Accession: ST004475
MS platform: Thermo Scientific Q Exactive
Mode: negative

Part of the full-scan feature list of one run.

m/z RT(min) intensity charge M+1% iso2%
143.916 1.06 2.9e5 - - -
142.925 1.06 1.7e5 - - -
100.926 1.06 5.5e4 - - -
161.936 1.07 2.4e5 - - -
204.942 1.07 6.5e4 - - -
134.895 1.07 6.4e4 - - -
162.934 1.08 6.6e4 - - -
203.946 1.08 3.0e4 - - -
114.934 1.10 1.3e5 - - -
626.271 1.10 7.9e4 - - -
156.945 1.10 6.6e4 - - -
598.130 1.11 2.4e5 1 40 -
672.149 1.11 2.3e5 - - -
746.168 1.11 1.5e5 - - -
117.929 1.12 2.6e5 - - -
671.107 1.12 1.5e5 - - -
464.303 1.12 1.1e5 - - -
484.213 1.12 1.1e5 - - -
433.140 1.12 9.5e4 - - -
118.927 1.12 8.8e4 - - -
483.222 1.13 1.7e5 - - -
865.502 1.13 1.3e5 1 46 -
239.129 1.13 1.0e5 - - -
735.119 1.13 9.4e4 - - -
454.194 1.13 8.1e4 - - -
373.186 1.13 6.7e4 - - -
388.156 1.14 3.5e5 - - -
74.990 1.14 3.1e5 - - -
607.094 1.14 2.7e5 - - -
655.421 1.14 2.5e5 - - -
205.160 1.14 2.0e5 - - -
507.085 1.14 1.9e5 - - -
443.319 1.14 1.8e5 - - -
484.305 1.14 1.7e5 - - -
581.049 1.14 1.5e5 - - -
404.301 1.14 1.2e5 - - -
479.337 1.14 1.1e5 - - -
92.022 1.14 1.0e5 - - -
713.574 1.14 9.1e4 - - -
621.110 1.14 8.7e4 - - -
613.112 1.14 6.5e4 - - -
421.227 1.15 3.5e5 - - -
150.009 1.15 3.4e5 - - -
455.191 1.15 3.1e5 - - -
265.075 1.15 2.6e5 - - -
412.192 1.15 1.6e5 - - -
653.168 1.15 1.0e5 - - -
100.737 1.15 8.5e4 - - -
250.145 1.16 3.3e5 - - -
293.179 1.16 2.2e5 - - -
543.081 1.16 1.7e5 - - -
376.271 1.16 1.5e5 - - -
419.229 1.16 9.9e4 - - -
415.307 1.17 3.4e5 1 30 -
672.138 1.17 2.5e5 - - -
167.020 1.17 2.3e5 - - -
436.272 1.17 1.8e5 - - -
91.957 1.17 1.3e5 - - -
467.243 1.17 1.2e5 - - -
343.170 1.18 3.1e5 - - -
404.309 1.18 2.8e5 - - -
507.030 1.18 2.7e5 1 43 -
866.591 1.18 2.6e5 - - -
443.248 1.18 2.4e5 - - -
415.288 1.18 2.1e5 - - -
431.032 1.18 2.1e5 - - -
299.081 1.18 2.0e5 - - -
309.174 1.18 1.9e5 - - -
451.306 1.18 1.7e5 - - -
479.070 1.18 1.7e5 - - -
722.599 1.18 1.6e5 - - -
868.606 1.18 1.6e5 - - -
449.043 1.18 1.5e5 - - -
372.275 1.18 1.5e5 - - -
441.303 1.18 1.4e5 - - -
653.301 1.18 1.3e5 - - -
393.269 1.18 1.3e5 - - -
511.043 1.18 1.1e5 - - -
317.072 1.18 9.4e4 - - -
466.302 1.19 2.9e5 - - -
461.312 1.19 2.8e5 - - -
375.025 1.19 2.7e5 - - -
413.272 1.19 2.5e5 - - -
389.076 1.19 2.0e5 - - -
305.049 1.19 1.9e5 - - -
249.150 1.19 1.7e5 - - -
838.559 1.19 1.4e5 - - -
445.085 1.19 1.3e5 - - -
413.291 1.19 1.3e5 - - -
426.291 1.19 1.2e5 - - -
436.291 1.19 1.2e5 - - -
448.174 1.19 1.1e5 - - -
489.343 1.19 9.8e4 - - -
505.051 1.19 8.6e4 - - -
357.014 1.20 2.9e5 - - -
395.244 1.20 1.8e5 - - -
432.221 1.20 1.7e5 - - -
339.327 1.20 1.6e5 - - -
352.213 1.20 1.6e5 - - -
367.358 1.20 1.5e5 - - -
451.023 1.20 1.1e5 - - -
243.053 1.20 8.3e4 - - -
510.989 1.20 7.5e4 - - -
331.264 1.21 3.5e5 - - -
405.286 1.21 2.6e5 - - -
297.280 1.21 2.1e5 - - -
685.543 1.21 1.8e5 - - -
321.174 1.21 1.8e5 - - -
226.025 1.21 1.5e5 - - -
236.096 1.21 1.5e5 - - -
413.197 1.21 1.4e5 - - -
867.594 1.21 1.1e5 - - -
223.134 1.22 3.3e5 - - -
343.285 1.22 2.9e5 - - -
221.155 1.22 2.8e5 - - -
360.200 1.22 2.7e5 - - -
305.249 1.22 2.6e5 - - -
307.264 1.22 2.5e5 - - -
377.004 1.22 2.5e5 - - -
358.993 1.22 1.9e5 - - -
381.338 1.22 9.6e4 - - -
315.254 1.23 3.1e5 - - -
339.290 1.23 2.2e5 - - -
486.080 1.23 2.2e5 - - -
241.217 1.23 1.9e5 - - -
341.306 1.23 1.7e5 - - -
253.217 1.23 1.7e5 - - -
211.134 1.23 1.6e5 - - -
311.259 1.23 1.5e5 - - -
226.007 1.23 1.3e5 - - -
139.076 1.23 1.3e5 - - -
359.171 1.23 9.8e4 - - -
177.092 1.23 9.2e4 - - -
333.155 1.24 3.4e5 - - -
320.169 1.24 3.2e5 - - -
578.346 1.24 3.2e5 - - -
480.309 1.24 2.8e5 - - -
313.238 1.24 2.7e5 - - -
335.171 1.24 2.6e5 - - -
272.169 1.24 2.5e5 - - -
300.200 1.24 2.3e5 - - -
286.185 1.24 2.1e5 - - -
285.207 1.24 2.1e5 - - -
327.254 1.24 2.0e5 - - -
375.202 1.24 1.9e5 - - -
447.134 1.24 1.8e5 - - -
355.285 1.24 1.8e5 - - -
305.161 1.24 1.8e5 - - -
295.228 1.24 1.8e5 - - -
313.275 1.24 1.6e5 - - -
257.176 1.24 1.5e5 - - -
363.202 1.24 1.5e5 - - -
393.213 1.24 1.4e5 - - -
351.166 1.24 1.4e5 - - -
361.182 1.24 1.3e5 - - -
389.218 1.24 1.3e5 - - -
357.192 1.24 1.2e5 - - -
369.301 1.24 1.2e5 - - -
449.239 1.24 1.1e5 - - -
197.082 1.24 1.0e5 - - -
379.197 1.24 1.0e5 - - -
345.192 1.24 1.0e5 - - -
156.001 1.24 9.8e4 - - -
317.160 1.25 3.3e5 - - -
257.139 1.25 3.0e5 - - -
239.129 1.25 3.0e5 - - -
275.150 1.25 2.8e5 - - -
349.187 1.25 2.7e5 - - -
331.176 1.25 2.6e5 - - -
280.138 1.25 2.6e5 - - -
236.105 1.25 2.5e5 - - -
315.181 1.25 2.3e5 - - -
303.145 1.25 2.2e5 - - -
347.171 1.25 2.2e5 - - -
315.145 1.25 2.1e5 - - -
271.119 1.25 2.1e5 - - -
391.198 1.25 2.0e5 - - -
241.144 1.25 2.0e5 - - -
195.139 1.25 1.8e5 - - -
215.129 1.25 1.8e5 - - -
180.033 1.25 1.7e5 - - -
311.223 1.25 1.7e5 - - -
257.103 1.25 1.6e5 - - -
285.134 1.25 1.6e5 - - -
287.150 1.25 1.6e5 - - -
327.181 1.25 1.5e5 - - -
227.129 1.25 1.4e5 - - -
373.187 1.25 1.4e5 - - -
207.139 1.25 1.4e5 - - -
405.213 1.25 1.4e5 - - -
329.161 1.25 1.3e5 - - -
243.160 1.25 1.3e5 - - -
271.191 1.25 1.3e5 - - -
345.155 1.25 1.2e5 - - -
287.114 1.25 1.2e5 - - -
289.166 1.25 1.1e5 - - -
285.171 1.25 1.1e5 - - -
389.181 1.25 9.4e4 - - -
108.046 1.25 8.8e4 - - -
201.113 1.25 3.1e5 - - -
